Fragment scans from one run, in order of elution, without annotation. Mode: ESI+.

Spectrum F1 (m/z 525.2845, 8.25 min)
-----
522.5963 [100%]
298.3502 [45%]
523.4429 [34%]
214.1152 [33%]
523.6033 [32%]
523.2856 [31%]
169.0490 [30%]
522.3624 [29%]
522.7704 [29%]
494.2558 [27%]
260.1744 [25%]
484.5123 [25%]
485.3826 [23%]
181.1162 [22%]
481.3930 [22%]
288.1989 [20%]
480.3822 [20%]
242.1961 [18%]
484.3439 [18%]
523.7765 [18%]
-----

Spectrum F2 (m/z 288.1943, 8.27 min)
-----
286.1840 [100%]
186.0563 [94%]
175.0634 [55%]
188.0728 [46%]
147.0657 [28%]
130.0645 [19%]
187.0598 [17%]
146.0625 [16%]
202.0860 [13%]
159.0709 [13%]
174.0556 [12%]
192.0772 [11%]
144.0436 [10%]
272.1753 [10%]
176.0688 [9%]
200.0734 [9%]
160.0977 [8%]
161.0493 [8%]
245.1015 [8%]
209.1361 [8%]
230.1100 [8%]
227.1992 [8%]
-----

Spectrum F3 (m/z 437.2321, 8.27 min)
-----
437.2325 [100%]
435.2161 [10%]
356.6611 [9%]
406.2061 [7%]
434.3701 [7%]
393.2082 [6%]
229.1538 [5%]
-----

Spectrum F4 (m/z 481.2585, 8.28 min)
-----
481.2609 [100%]
479.2511 [47%]
221.1677 [10%]
285.2311 [9%]
272.1963 [8%]
437.2282 [5%]
-----

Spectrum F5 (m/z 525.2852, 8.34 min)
-----
525.2927 [100%]
522.5959 [31%]
523.5955 [25%]
260.1631 [14%]
522.8108 [9%]
523.2697 [8%]
492.7517 [8%]
494.2668 [8%]
510.8993 [7%]
199.1449 [6%]
485.3654 [6%]
298.3483 [6%]
300.3555 [6%]
296.2162 [6%]
326.2888 [6%]
159.1127 [5%]
357.1972 [5%]
522.9128 [5%]
270.3381 [4%]
-----

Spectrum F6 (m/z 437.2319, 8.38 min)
-----
437.2309 [100%]
435.2300 [15%]
99.0608 [9%]
371.1648 [8%]
434.2274 [8%]
350.1885 [7%]
151.1431 [7%]
305.1584 [5%]
-----

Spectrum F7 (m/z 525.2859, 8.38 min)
-----
525.2863 [100%]
522.6002 [15%]
523.2618 [12%]
298.3422 [10%]
485.3664 [8%]
260.1637 [7%]
162.0693 [5%]
505.9706 [5%]
93.0706 [5%]
271.3228 [5%]
522.2728 [5%]
523.4434 [5%]
523.6098 [5%]
227.1788 [4%]
495.3880 [4%]
270.3158 [4%]
299.3517 [4%]
-----

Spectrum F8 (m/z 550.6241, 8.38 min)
-----
550.6292 [100%]
286.1814 [15%]
266.2441 [9%]
547.4771 [8%]
547.3489 [8%]
437.2211 [7%]
483.5706 [7%]
548.4105 [7%]
178.1681 [7%]
481.2590 [7%]
299.3517 [6%]
357.1409 [6%]
507.5346 [6%]
186.0901 [6%]
298.3327 [6%]
130.1583 [6%]
296.3266 [6%]
153.0612 [6%]
314.2103 [5%]
197.9149 [5%]
-----

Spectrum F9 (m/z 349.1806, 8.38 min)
-----
347.1924 [100%]
242.2347 [74%]
332.2461 [71%]
301.1299 [66%]
202.1519 [57%]
-----

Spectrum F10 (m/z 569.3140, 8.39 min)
-----
569.3182 [100%]
567.3148 [13%]
538.2941 [10%]
286.1993 [10%]
158.9683 [9%]
89.0567 [9%]
284.2508 [9%]
566.8340 [8%]
133.0833 [8%]
284.1326 [8%]
566.3357 [7%]
268.2238 [7%]
300.2014 [7%]
397.2485 [6%]
437.3944 [6%]
567.4422 [6%]
413.2486 [6%]
-----

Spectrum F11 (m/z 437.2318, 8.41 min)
-----
434.7375 [100%]
311.3036 [92%]
393.3599 [87%]
211.1504 [81%]
371.1545 [81%]
403.2056 [78%]
281.2192 [68%]
271.2612 [62%]
223.7441 [57%]
435.2239 [43%]
435.3875 [43%]
-----

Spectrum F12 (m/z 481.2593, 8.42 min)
-----
479.2516 [100%]
430.3996 [59%]
163.1512 [56%]
411.2706 [44%]
347.2028 [39%]
478.2893 [36%]
361.1896 [34%]
443.3893 [34%]
460.4073 [32%]
-----

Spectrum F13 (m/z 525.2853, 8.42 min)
-----
525.2926 [100%]
522.6011 [44%]
523.6091 [30%]
298.3535 [20%]
523.7718 [13%]
173.1259 [12%]
95.0927 [10%]
271.3242 [10%]
311.2137 [10%]
181.9494 [9%]
287.1397 [9%]
494.7665 [9%]
443.2417 [8%]
276.1542 [8%]
286.1792 [7%]
484.3972 [7%]
485.3409 [7%]
489.4781 [7%]
503.3958 [7%]
176.1245 [6%]
523.3010 [6%]
522.3411 [5%]
-----

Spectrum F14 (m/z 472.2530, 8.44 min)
-----
346.1835 [100%]
243.2400 [97%]
172.1217 [86%]
286.0402 [83%]
469.2869 [83%]
469.4802 [83%]
347.1566 [80%]
217.0925 [77%]
127.0371 [69%]
293.2431 [60%]
217.2052 [57%]
470.3108 [51%]
-----

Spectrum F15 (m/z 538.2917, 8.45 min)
-----
536.5230 [100%]
177.1163 [98%]
90.0950 [83%]
284.3394 [79%]
407.7509 [79%]
282.2859 [74%]
472.2742 [74%]
281.3058 [68%]
260.1661 [64%]
515.3882 [62%]
499.3444 [60%]
495.4209 [57%]
216.9235 [55%]
286.1911 [53%]
535.4701 [53%]
535.2636 [51%]
255.2647 [47%]
285.8354 [47%]
465.2498 [45%]
498.4332 [45%]
311.2936 [43%]
397.2394 [43%]
-----

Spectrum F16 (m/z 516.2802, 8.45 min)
-----
516.2842 [100%]
487.2545 [9%]
513.4551 [7%]
450.2330 [6%]
450.7497 [6%]
226.9504 [5%]
133.1066 [5%]
260.1764 [5%]
288.2003 [5%]
289.2076 [5%]
107.9631 [4%]
344.3358 [4%]
284.2320 [4%]
315.3328 [4%]
476.3972 [4%]
329.2583 [4%]
316.2389 [3%]
381.2939 [3%]
408.1886 [3%]
514.3688 [3%]
-----

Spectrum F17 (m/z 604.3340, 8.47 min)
-----
177.1102 [100%]
144.0776 [79%]
166.0939 [71%]
311.2901 [54%]
569.3093 [52%]
283.2662 [50%]
188.1094 [46%]
418.2570 [43%]
481.2800 [43%]
239.1521 [39%]
243.1112 [39%]
159.0987 [36%]
89.0576 [33%]
107.0711 [32%]
530.3946 [32%]
242.0688 [31%]
526.3215 [31%]
560.8092 [30%]
117.0891 [29%]
293.2000 [29%]
312.3072 [29%]
478.1946 [29%]
-----

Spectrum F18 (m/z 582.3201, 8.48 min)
-----
303.8160 [100%]
226.9558 [98%]
166.0987 [93%]
177.1166 [91%]
311.3055 [83%]
133.0921 [80%]
168.1067 [78%]
181.1175 [78%]
562.3197 [74%]
203.9070 [70%]
517.1201 [70%]
421.2345 [65%]
561.9721 [65%]
289.2231 [63%]
550.7862 [63%]
580.5886 [61%]
89.0576 [59%]
579.6758 [59%]
463.2456 [57%]
106.0776 [54%]
309.1901 [54%]
372.1643 [54%]
-----

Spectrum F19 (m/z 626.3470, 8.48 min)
-----
144.0818 [100%]
166.0927 [81%]
177.1106 [52%]
188.1062 [39%]
122.0653 [32%]
560.8092 [32%]
577.9959 [31%]
226.9509 [29%]
589.8356 [28%]
133.0890 [27%]
311.2942 [27%]
437.2527 [27%]
90.0650 [25%]
590.3358 [24%]
243.1212 [24%]
490.3416 [24%]
90.9685 [23%]
125.0979 [23%]
262.2101 [23%]
575.3173 [23%]
343.1429 [22%]
613.3528 [22%]
-----

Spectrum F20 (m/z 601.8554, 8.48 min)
-----
144.0766 [100%]
177.1082 [86%]
600.3411 [83%]
597.8397 [69%]
581.9717 [53%]
133.0898 [42%]
349.1992 [42%]
187.1022 [39%]
188.1062 [36%]
377.2354 [36%]
569.3283 [36%]
599.3353 [36%]
256.9789 [34%]
568.2908 [34%]
525.4590 [32%]
578.0266 [32%]
137.1298 [31%]
155.0963 [31%]
423.7238 [31%]
598.8376 [31%]
560.8243 [30%]
249.2719 [29%]
-----

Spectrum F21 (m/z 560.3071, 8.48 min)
-----
89.0637 [100%]
144.0751 [84%]
235.1179 [63%]
348.3103 [57%]
419.2353 [52%]
515.3243 [51%]
275.1822 [48%]
87.0481 [46%]
132.1013 [46%]
166.0880 [46%]
288.1524 [46%]
311.2987 [46%]
535.4417 [45%]
177.1174 [43%]
557.3197 [42%]
516.2943 [40%]
218.9187 [37%]
479.2545 [37%]
533.8499 [37%]
199.1026 [36%]
281.2957 [36%]
333.1916 [36%]
-----

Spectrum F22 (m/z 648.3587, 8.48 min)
-----
144.0765 [100%]
166.0956 [86%]
283.1768 [80%]
435.2158 [70%]
177.1166 [64%]
89.0608 [63%]
311.3005 [58%]
437.2393 [53%]
626.8602 [52%]
538.6471 [43%]
625.9828 [43%]
551.3051 [42%]
174.0844 [40%]
133.0858 [38%]
419.2267 [38%]
645.5125 [38%]
87.0481 [33%]
479.2710 [33%]
597.3256 [33%]
471.2506 [32%]
90.0710 [30%]
611.3181 [30%]
-----

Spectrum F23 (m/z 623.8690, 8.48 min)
-----
166.0926 [100%]
177.1149 [81%]
620.3618 [51%]
133.0930 [42%]
619.8562 [42%]
144.0784 [39%]
122.0653 [31%]
581.9717 [29%]
621.4141 [29%]
332.1708 [28%]
576.6635 [26%]
288.1938 [25%]
265.1561 [24%]
370.3344 [24%]
324.3387 [23%]
622.0658 [23%]
552.8675 [22%]
210.1156 [22%]
136.1241 [21%]
517.9467 [21%]
620.8740 [21%]
621.3029 [21%]
-----

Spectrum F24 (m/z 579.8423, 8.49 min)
-----
576.9922 [100%]
133.0862 [93%]
166.0880 [62%]
577.3034 [62%]
145.0790 [54%]
577.7354 [54%]
168.1067 [51%]
144.0817 [48%]
177.1124 [48%]
548.3804 [48%]
242.9324 [46%]
576.6545 [46%]
188.1062 [45%]
577.4444 [44%]
419.1961 [41%]
87.0422 [39%]
576.8438 [39%]
558.6979 [37%]
498.6050 [35%]
539.4462 [35%]
181.1003 [34%]
226.9700 [34%]
-----

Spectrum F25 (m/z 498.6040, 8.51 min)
-----
144.0758 [100%]
221.1327 [58%]
496.4834 [51%]
186.0823 [36%]
349.1889 [35%]
107.0770 [34%]
133.0839 [32%]
177.1219 [32%]
139.0314 [31%]
90.0644 [27%]
495.8161 [26%]
495.5748 [25%]
465.2340 [23%]
158.9610 [21%]
232.1255 [21%]
480.4383 [21%]
495.4045 [20%]
184.1138 [19%]
199.0923 [19%]
-----

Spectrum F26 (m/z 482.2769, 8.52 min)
-----
144.0764 [100%]
133.0913 [57%]
188.1050 [48%]
349.7490 [48%]
264.0968 [43%]
444.1948 [41%]
177.1099 [39%]
464.4538 [38%]
450.7612 [35%]
479.2491 [35%]
480.7568 [35%]
217.0540 [30%]
342.3265 [29%]
89.0631 [26%]
435.2263 [26%]
480.4383 [24%]
482.2780 [24%]
-----

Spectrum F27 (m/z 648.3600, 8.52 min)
-----
188.1024 [100%]
166.0952 [60%]
133.0839 [52%]
604.3150 [46%]
528.6311 [43%]
157.1021 [38%]
333.2011 [37%]
646.5419 [36%]
571.9703 [35%]
630.3400 [35%]
177.1070 [33%]
646.3665 [33%]
626.3297 [30%]
305.1821 [28%]
311.3007 [28%]
602.8805 [28%]
375.2178 [27%]
423.1440 [27%]
396.8440 [26%]
507.2930 [23%]
604.1332 [23%]
444.7861 [22%]
-----

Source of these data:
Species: Pseudomonas aeruginosa
Mass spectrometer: microTOF LC
Study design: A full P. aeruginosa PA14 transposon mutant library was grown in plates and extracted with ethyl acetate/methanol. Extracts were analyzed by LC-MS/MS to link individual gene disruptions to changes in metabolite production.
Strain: PA14
Extract: ethyl acetate/methanol
Genotype: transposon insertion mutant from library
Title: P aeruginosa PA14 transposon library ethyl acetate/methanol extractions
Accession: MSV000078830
